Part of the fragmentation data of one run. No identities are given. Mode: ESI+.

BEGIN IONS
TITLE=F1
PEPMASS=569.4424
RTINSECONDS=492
261.222 100
319.269 94
118.091 92
252.171 80
363.156 69
194.117 63
311.320 60
234.165 59
342.375 57
359.201 56
320.285 52
336.782 48
163.110 48
450.799 48
186.194 45
421.260 44
121.068 42
566.618 42
270.976 41
525.892 40
377.307 40
504.156 40
515.072 38
566.660 31
499.870 26
284.006 20
371.220 12
END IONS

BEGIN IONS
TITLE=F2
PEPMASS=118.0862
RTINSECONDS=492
118.085 100
117.959 9
118.118 6
116.955 6
END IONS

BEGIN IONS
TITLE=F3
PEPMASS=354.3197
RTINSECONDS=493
354.318 100
331.299 72
313.293 14
332.307 13
99.059 11
113.076 10
100.063 10
101.040 8
296.981 8
352.317 7
294.102 6
314.300 6
103.071 6
77.013 6
95.017 5
336.315 5
210.161 5
143.090 5
154.106 5
97.105 4
163.118 4
135.084 4
111.114 4
131.086 4
295.285 4
129.110 4
129.071 4
337.306 3
END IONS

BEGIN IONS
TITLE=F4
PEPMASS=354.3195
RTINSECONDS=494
354.317 100
331.301 72
332.306 28
314.297 14
313.288 11
101.043 9
295.272 7
147.079 7
99.063 6
117.071 5
336.302 5
97.101 4
77.005 4
131.086 4
333.302 4
350.325 3
228.120 3
END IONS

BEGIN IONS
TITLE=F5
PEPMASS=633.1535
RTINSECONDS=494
633.148 100
373.096 15
117.087 9
358.066 8
355.066 6
225.060 6
296.261 5
279.198 5
374.169 5
333.204 4
600.897 4
225.101 4
546.378 4
301.067 4
631.591 4
343.017 4
463.730 4
223.064 3
209.025 3
350.701 3
298.073 3
277.037 3
281.336 3
579.793 3
282.823 3
428.000 3
447.129 3
215.158 3
END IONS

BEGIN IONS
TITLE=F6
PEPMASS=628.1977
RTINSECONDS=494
371.101 100
355.072 73
372.099 43
281.050 39
223.060 37
266.998 32
356.067 25
207.027 23
224.063 22
373.098 22
299.060 21
285.011 21
357.065 20
625.417 17
225.043 14
429.080 14
445.109 13
598.902 13
341.012 13
626.422 12
228.123 12
400.812 11
578.131 10
236.152 10
361.040 10
282.048 9
483.297 9
219.116 9
END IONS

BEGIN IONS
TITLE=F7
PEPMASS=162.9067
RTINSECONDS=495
163.098 100
162.127 49
END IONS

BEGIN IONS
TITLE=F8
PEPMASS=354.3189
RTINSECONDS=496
354.317 100
331.302 44
332.307 15
113.077 9
313.287 9
295.278 5
99.062 4
131.088 4
147.082 4
145.103 3
111.062 2
284.241 2
121.068 2
352.325 2
314.300 2
80.947 2
197.133 2
77.004 2
101.038 2
148.081 2
313.315 2
331.367 2
87.028 2
128.092 2
227.129 2
315.293 2
161.096 2
149.101 2
END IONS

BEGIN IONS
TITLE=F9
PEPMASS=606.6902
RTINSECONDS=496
606.690 100
604.913 15
604.417 14
576.374 12
315.738 5
576.879 5
303.173 4
198.856 4
354.409 4
309.236 4
392.862 3
488.362 3
549.060 3
577.388 3
231.191 3
228.103 3
204.115 3
87.079 3
154.058 3
132.112 3
321.362 2
604.690 2
587.803 2
575.901 2
536.522 2
550.613 2
301.276 2
END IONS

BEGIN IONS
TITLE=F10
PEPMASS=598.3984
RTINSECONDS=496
598.398 100
596.382 19
595.920 16
228.117 15
587.416 12
432.919 12
185.880 11
595.377 10
369.803 10
359.037 10
271.263 10
590.828 9
436.265 9
503.338 9
342.034 8
596.562 8
588.422 8
463.322 8
179.898 8
133.034 8
283.831 7
133.083 7
177.117 7
501.670 7
213.223 6
583.919 6
596.508 6
596.862 6
END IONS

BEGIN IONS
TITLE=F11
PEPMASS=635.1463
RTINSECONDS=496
633.164 100
633.453 29
115.071 22
215.118 21
304.955 19
233.172 18
491.970 17
421.267 16
386.945 16
229.206 16
317.190 16
383.393 16
314.210 15
635.150 14
485.353 14
630.388 14
409.852 13
304.854 12
356.359 12
433.240 12
163.903 12
390.242 11
228.123 11
256.826 11
300.071 11
311.300 11
603.417 10
328.734 10
END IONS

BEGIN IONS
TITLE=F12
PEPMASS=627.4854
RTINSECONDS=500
261.221 100
627.490 30
319.261 20
257.244 18
320.278 17
228.117 15
303.263 13
262.222 13
286.010 11
301.259 10
303.018 9
411.136 9
175.108 9
193.122 9
233.165 9
355.067 9
229.121 8
99.079 8
283.996 8
233.202 8
363.371 8
173.116 8
117.085 7
281.051 7
216.915 7
177.125 7
283.877 7
324.811 7
END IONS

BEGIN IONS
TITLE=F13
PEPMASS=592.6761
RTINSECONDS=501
592.672 100
228.128 15
546.658 13
114.087 11
365.137 11
171.171 11
198.861 10
406.323 10
255.068 10
284.038 10
590.053 10
246.986 9
185.187 9
332.994 7
308.973 7
359.686 7
590.714 6
243.116 6
322.225 6
325.182 6
389.740 6
569.009 6
310.304 6
132.982 5
433.273 5
289.169 5
574.388 5
590.429 5
END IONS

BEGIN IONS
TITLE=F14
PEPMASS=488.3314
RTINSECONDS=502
488.332 100
168.106 33
236.890 31
133.086 30
113.128 21
175.142 18
231.890 18
254.308 17
405.722 17
147.100 16
91.074 15
188.157 14
453.798 13
486.509 13
292.865 11
477.328 11
485.105 4
END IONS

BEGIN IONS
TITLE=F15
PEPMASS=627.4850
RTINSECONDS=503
319.263 100
261.224 63
127.147 43
299.060 41
163.112 35
320.258 35
95.084 33
299.307 32
350.740 30
216.970 29
133.088 27
97.062 26
251.185 25
301.241 25
121.061 25
487.125 25
177.125 25
377.304 24
496.895 24
360.010 24
374.096 23
302.265 23
474.779 23
228.121 22
387.785 22
262.209 22
309.204 22
175.134 21
END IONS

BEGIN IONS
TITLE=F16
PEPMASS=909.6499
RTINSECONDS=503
909.649 100
849.185 10
310.050 9
599.827 9
701.508 9
907.769 8
530.405 8
356.092 8
275.075 7
570.829 7
261.919 6
322.032 6
348.802 6
625.424 6
907.675 6
886.094 5
476.701 5
240.908 5
413.222 5
902.339 5
378.716 5
872.363 5
890.659 5
745.580 4
807.550 4
833.719 4
447.299 4
402.762 4
END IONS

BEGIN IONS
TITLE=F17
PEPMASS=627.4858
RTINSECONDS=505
261.221 100
319.263 42
175.133 26
192.895 25
625.436 24
191.144 23
149.091 23
316.738 23
625.380 21
560.390 21
233.183 21
228.116 20
191.122 19
412.682 18
625.343 18
371.840 17
454.667 16
480.216 16
624.628 15
228.990 15
625.687 14
360.315 14
371.100 13
505.358 13
117.084 13
193.119 13
127.144 13
606.517 13
END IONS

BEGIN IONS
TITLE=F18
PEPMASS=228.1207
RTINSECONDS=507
228.120 100
125.125 10
END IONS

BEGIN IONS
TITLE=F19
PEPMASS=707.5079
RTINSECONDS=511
707.504 100
621.395 3
705.552 1
590.817 1
228.114 1
622.395 1
445.280 1
291.209 1
705.492 1
313.197 1
179.092 1
166.123 1
677.469 1
677.399 1
693.454 1
219.901 1
343.994 1
490.773 1
703.533 1
705.983 1
635.422 1
665.447 1
400.718 1
689.677 1
240.166 1
495.268 1
645.496 1
380.385 1
END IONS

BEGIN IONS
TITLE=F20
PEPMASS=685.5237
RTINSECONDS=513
319.262 100
261.220 73
685.525 39
117.089 33
228.125 31
235.172 31
683.540 30
309.197 23
262.221 23
303.261 21
193.126 20
177.119 19
310.216 17
377.299 16
515.375 15
290.227 14
176.136 14
215.166 14
454.782 14
177.138 14
103.075 13
251.175 13
190.965 13
258.807 13
529.691 13
343.048 12
388.233 12
302.257 12
END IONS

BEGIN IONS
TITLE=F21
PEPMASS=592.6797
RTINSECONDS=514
592.675 100
327.341 12
219.155 9
145.099 9
227.072 8
228.124 8
375.748 8
271.270 7
353.093 7
553.898 7
589.551 7
237.155 7
590.562 7
353.008 7
423.331 6
590.334 6
329.832 6
292.955 6
589.444 5
221.077 5
425.765 5
516.614 5
342.000 5
472.017 4
590.402 4
347.207 3
335.309 2
END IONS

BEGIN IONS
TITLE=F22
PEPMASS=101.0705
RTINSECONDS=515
101.069 100
END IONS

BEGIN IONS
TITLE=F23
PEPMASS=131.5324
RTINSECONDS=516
111.018 100
125.967 25
121.965 17
END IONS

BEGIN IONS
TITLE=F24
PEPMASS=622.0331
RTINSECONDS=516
622.028 100
619.470 16
228.127 13
208.968 10
255.129 10
475.984 10
301.269 9
272.940 8
215.161 8
167.109 8
477.990 8
529.647 8
399.238 8
309.947 7
453.384 7
523.266 7
618.439 7
256.121 7
299.020 7
496.976 7
585.155 7
226.103 7
338.005 7
391.969 7
267.939 7
373.997 7
493.996 7
115.072 6
END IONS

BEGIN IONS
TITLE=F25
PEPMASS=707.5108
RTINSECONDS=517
707.505 100
101.059 13
229.121 13
705.510 13
228.117 10
445.292 9
217.147 9
622.403 9
660.498 8
214.108 7
489.304 7
117.093 7
373.319 7
469.334 7
113.069 7
349.263 7
399.783 6
389.239 6
459.305 6
238.909 6
311.301 6
217.164 6
175.135 6
661.575 6
533.079 6
291.213 6
337.018 6
704.519 6
END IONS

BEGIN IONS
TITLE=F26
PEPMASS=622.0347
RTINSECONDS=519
622.028 100
283.269 10
361.211 10
243.211 9
172.128 9
219.157 8
410.999 8
558.029 8
541.008 7
288.010 7
423.836 7
419.807 7
93.051 7
315.192 6
228.123 6
540.020 6
228.908 6
619.523 6
513.394 6
247.933 6
274.928 6
359.302 6
291.203 6
519.990 6
401.334 5
619.402 5
367.342 5
288.925 5
END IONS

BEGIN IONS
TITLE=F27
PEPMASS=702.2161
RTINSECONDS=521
355.070 100
371.097 80
356.069 51
445.126 48
223.063 45
429.088 39
266.996 34
225.046 33
359.023 33
372.096 31
299.060 24
297.085 21
446.122 21
300.062 20
281.052 18
430.094 17
265.020 17
285.007 17
447.125 16
283.044 14
357.067 14
360.029 13
343.013 13
431.086 12
324.980 12
269.001 10
326.970 10
373.099 10
END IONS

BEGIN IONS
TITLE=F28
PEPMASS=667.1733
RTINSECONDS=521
429.089 100
430.088 62
431.077 45
221.082 42
359.023 38
664.625 36
239.095 36
355.062 30
341.019 29
343.009 28
342.017 21
117.089 19
295.105 17
357.072 15
229.127 15
228.121 14
154.995 14
282.047 14
286.023 13
226.046 13
401.988 13
540.415 12
190.070 12
360.027 12
647.568 12
313.111 12
324.972 12
252.972 11
END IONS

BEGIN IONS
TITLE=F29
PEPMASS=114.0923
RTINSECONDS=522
114.091 100
114.014 14
END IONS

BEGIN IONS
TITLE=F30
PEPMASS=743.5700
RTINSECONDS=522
261.220 100
319.261 85
262.220 73
320.263 59
743.564 49
251.165 24
228.122 23
309.205 22
320.228 20
175.134 20
377.304 19
286.852 19
607.363 19
239.089 17
537.946 17
291.223 16
503.094 15
567.389 15
235.923 15
504.074 14
184.068 14
193.123 13
326.965 13
175.115 13
659.814 13
701.059 13
489.065 13
163.099 13
END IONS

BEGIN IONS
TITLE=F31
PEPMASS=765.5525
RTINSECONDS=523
765.547 100
173.156 5
117.090 5
184.074 3
763.536 3
175.156 3
175.134 2
679.427 2
762.586 2
231.192 2
118.094 2
465.352 2
291.218 2
115.115 2
568.882 1
175.112 1
709.202 1
174.164 1
495.921 1
459.011 1
258.121 1
761.549 1
680.463 1
198.124 1
541.398 1
761.597 1
275.063 1
189.156 1
END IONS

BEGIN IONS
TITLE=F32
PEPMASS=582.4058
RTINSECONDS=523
582.399 100
360.782 8
579.661 8
580.647 7
160.102 7
388.284 6
214.058 5
327.284 4
357.203 4
277.040 4
115.111 4
422.271 4
255.157 4
541.016 4
302.118 4
509.012 3
530.395 3
173.157 3
538.545 3
228.116 3
522.587 3
522.375 3
410.234 3
441.337 3
326.376 3
522.616 2
539.384 2
231.192 2
END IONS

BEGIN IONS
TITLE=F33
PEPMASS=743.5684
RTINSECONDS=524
261.220 100
743.571 27
228.120 23
184.068 22
319.240 19
301.258 19
163.124 17
374.227 16
483.935 15
149.043 15
429.124 15
741.973 14
540.417 13
312.091 13
216.119 13
193.123 12
644.902 12
494.388 12
505.735 12
542.684 12
349.283 11
175.127 11
574.497 11
191.118 11
365.106 11
493.409 11
251.154 10
740.711 10
END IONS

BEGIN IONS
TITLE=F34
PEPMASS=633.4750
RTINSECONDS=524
633.476 100
228.120 24
302.098 12
255.232 10
490.981 9
341.268 8
631.475 8
115.084 8
241.140 8
315.897 8
591.361 8
438.284 7
190.935 7
527.163 7
230.113 7
381.185 7
245.177 7
387.226 7
224.062 6
550.072 6
313.135 6
630.408 6
298.783 6
466.736 6
608.393 6
465.965 5
235.174 5
542.156 5
END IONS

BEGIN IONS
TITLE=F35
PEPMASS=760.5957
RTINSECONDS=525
184.072 100
760.591 30
173.150 9
191.186 9
175.127 9
758.562 8
309.202 8
115.111 8
228.121 7
757.651 7
680.493 7
231.186 7
279.177 7
101.068 6
261.223 6
320.273 6
371.099 6
519.232 6
319.248 6
711.240 6
320.174 5
349.257 5
743.246 5
427.798 5
186.076 5
406.879 5
426.793 5
490.651 5
END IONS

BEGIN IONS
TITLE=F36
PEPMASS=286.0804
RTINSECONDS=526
228.123 100
243.115 27
233.897 25
229.112 25
244.881 22
227.103 22
281.899 22
284.293 15
229.132 15
263.891 13
248.012 9
END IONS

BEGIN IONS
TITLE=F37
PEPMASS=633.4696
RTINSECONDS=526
633.469 100
101.062 25
95.085 20
117.087 20
257.924 19
331.171 19
503.227 19
563.370 19
429.149 18
511.408 16
410.984 14
231.244 14
442.314 13
475.304 13
621.415 13
80.951 13
441.830 12
466.832 12
631.525 12
370.887 10
254.023 10
630.493 8
630.783 8
507.281 6
631.439 5
END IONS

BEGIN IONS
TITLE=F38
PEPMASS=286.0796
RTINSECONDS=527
228.117 100
228.139 51
215.886 35
244.887 34
234.899 26
80.947 25
284.298 19
259.907 18
260.200 17
END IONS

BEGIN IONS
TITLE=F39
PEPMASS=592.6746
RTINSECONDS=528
592.675 100
590.432 19
589.424 11
228.120 9
209.083 9
590.724 8
356.117 8
590.548 8
381.933 7
311.323 7
248.859 7
147.105 6
230.141 6
426.222 6
587.278 6
297.107 6
198.858 6
229.119 5
267.015 5
552.956 5
355.068 5
576.558 5
578.835 4
149.097 4
548.989 3
424.290 3
338.325 3
352.239 2
END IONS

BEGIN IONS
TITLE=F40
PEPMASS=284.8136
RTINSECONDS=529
228.120 100
213.862 22
215.886 21
124.089 19
116.047 18
283.132 16
230.869 16
260.862 14
268.269 14
233.890 14
228.159 12
283.204 8
283.302 4
END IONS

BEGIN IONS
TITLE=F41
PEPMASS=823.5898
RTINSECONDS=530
823.593 100
301.172 5
228.116 5
341.227 5
559.515 5
819.573 4
728.443 4
291.216 4
821.589 4
737.475 4
822.030 4
351.018 4
347.215 3
233.174 3
573.414 3
821.643 3
201.141 3
336.811 3
193.119 3
617.461 3
449.891 3
300.128 3
317.173 3
323.130 3
442.691 3
655.355 3
734.851 3
442.312 3
END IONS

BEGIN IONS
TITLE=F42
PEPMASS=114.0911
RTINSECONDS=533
114.093 100
97.064 28
END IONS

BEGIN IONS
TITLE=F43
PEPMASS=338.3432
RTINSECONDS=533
95.077 100
321.317 67
336.287 61
254.098 57
321.260 56
243.245 55
203.179 51
163.129 50
262.063 50
221.226 46
282.277 46
129.127 30
END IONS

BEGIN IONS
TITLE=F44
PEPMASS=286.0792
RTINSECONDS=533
228.117 100
229.128 32
213.874 22
243.894 20
284.327 19
251.210 16
213.219 15
284.175 15
244.130 13
245.862 10
284.295 5
END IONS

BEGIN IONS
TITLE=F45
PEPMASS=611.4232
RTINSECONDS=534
611.421 100
608.695 12
551.632 9
115.118 8
609.702 7
229.120 6
608.942 6
573.006 5
300.362 5
591.584 4
362.013 4
590.957 4
206.143 4
503.910 4
609.445 4
609.103 4
417.148 4
267.130 4
509.269 4
228.117 3
124.105 3
607.702 3
255.231 3
499.387 3
373.218 3
550.612 3
608.650 2
237.033 2
END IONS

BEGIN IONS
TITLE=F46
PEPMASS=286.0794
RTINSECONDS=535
228.121 100
243.883 43
153.127 20
229.129 16
215.158 14
201.158 13
286.080 13
245.310 9
169.105 9
202.862 9
284.327 9
284.297 7
261.892 7
228.086 6
END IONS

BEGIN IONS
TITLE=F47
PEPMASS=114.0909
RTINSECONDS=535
114.090 100
113.067 10
END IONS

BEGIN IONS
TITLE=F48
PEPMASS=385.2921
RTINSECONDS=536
385.288 100
228.119 46
109.104 24
333.804 17
282.939 13
349.364 7
116.970 5
END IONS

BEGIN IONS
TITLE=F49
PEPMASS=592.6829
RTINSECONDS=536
592.674 100
117.089 14
228.119 11
144.085 9
87.044 8
589.900 8
198.857 8
589.430 7
493.439 7
327.332 7
229.121 7
333.113 6
121.027 6
590.882 6
416.254 6
323.075 6
279.266 5
544.879 5
568.982 5
496.856 5
590.384 5
509.336 5
424.883 4
269.864 4
317.206 4
475.232 4
353.764 4
541.059 4
END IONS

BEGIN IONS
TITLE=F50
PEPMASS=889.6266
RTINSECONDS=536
889.621 100
320.971 3
227.206 2
721.500 2
793.541 2
228.198 2
535.326 2
833.574 2
645.414 2
723.110 2
808.562 2
378.216 2
815.536 2
101.064 2
886.238 2
690.434 2
559.527 1
229.217 1
522.601 1
233.163 1
886.687 1
350.024 1
553.413 1
719.400 1
806.573 1
873.711 1
140.065 1
690.493 1
END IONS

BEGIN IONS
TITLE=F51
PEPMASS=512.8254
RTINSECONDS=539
228.119 100
289.791 25
470.378 21
295.181 19
381.807 18
315.190 16
475.958 16
459.888 15
479.417 15
451.775 14
319.802 13
286.110 11
509.567 11
363.784 11
427.734 11
426.786 10
471.362 10
489.807 10
215.789 9
400.905 5
END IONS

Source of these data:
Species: Homo sapiens
Mass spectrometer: maXis
Preparation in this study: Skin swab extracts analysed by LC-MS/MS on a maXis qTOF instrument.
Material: skin swab extract
Study: skin swabs
MassIVE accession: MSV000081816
